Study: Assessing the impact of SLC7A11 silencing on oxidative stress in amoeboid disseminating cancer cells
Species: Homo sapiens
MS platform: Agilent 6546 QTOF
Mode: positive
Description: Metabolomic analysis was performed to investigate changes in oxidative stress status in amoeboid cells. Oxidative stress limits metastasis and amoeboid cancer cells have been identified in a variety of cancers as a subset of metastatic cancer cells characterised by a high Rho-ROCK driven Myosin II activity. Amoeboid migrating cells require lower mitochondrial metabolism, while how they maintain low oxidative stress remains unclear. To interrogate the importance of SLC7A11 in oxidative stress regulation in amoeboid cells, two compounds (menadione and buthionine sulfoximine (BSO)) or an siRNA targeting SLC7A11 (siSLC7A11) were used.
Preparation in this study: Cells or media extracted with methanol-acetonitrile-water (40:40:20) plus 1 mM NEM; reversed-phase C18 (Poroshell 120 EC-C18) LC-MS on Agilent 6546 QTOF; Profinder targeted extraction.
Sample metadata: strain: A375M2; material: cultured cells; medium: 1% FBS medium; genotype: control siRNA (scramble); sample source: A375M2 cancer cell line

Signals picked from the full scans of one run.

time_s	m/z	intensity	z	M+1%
706	1073.194	8.6e3	-	-
707	339.204	1.3e4	-	-
707	588.820	6.1e3	-	-
709	434.841	8.1e3	-	-
709	298.868	7.0e3	-	-
711	134.070	1.1e4	-	-
712	443.186	8.3e3	-	-
713	186.056	1.8e4	-	-
713	1120.133	1.6e4	3	136
713	1123.465	1.4e4	-	-
713	988.883	8.8e3	-	-
713	1206.768	7.7e3	-	-
713	1063.801	7.6e3	2	106
714	1120.257	2.4e4	-	-
714	1120.191	2.3e4	3	106
714	1201.770	2.0e4	-	-
714	1050.366	2.0e4	-	-
714	1051.677	1.9e4	-	-
714	1203.345	1.8e4	-	-
714	1200.130	1.8e4	2	78
714	1051.804	1.8e4	1	55
714	1121.722	1.8e4	1	44
714	1201.843	1.7e4	-	-
714	1202.058	1.7e4	1	60
714	1051.853	1.7e4	1	68
714	1201.636	1.6e4	2	83
714	1294.294	1.5e4	-	-
714	1050.493	1.5e4	-	-
714	1199.985	1.5e4	2	134
714	1203.418	1.4e4	-	-
714	1123.386	1.4e4	-	-
714	1051.866	1.4e4	1	80
714	1294.152	1.4e4	-	-
714	1203.484	1.4e4	-	-
714	989.816	1.3e4	1	66
714	1124.655	1.3e4	-	-
714	1052.050	1.3e4	-	-
714	1122.124	1.3e4	-	-
714	988.577	1.2e4	-	-
714	988.641	1.2e4	-	-
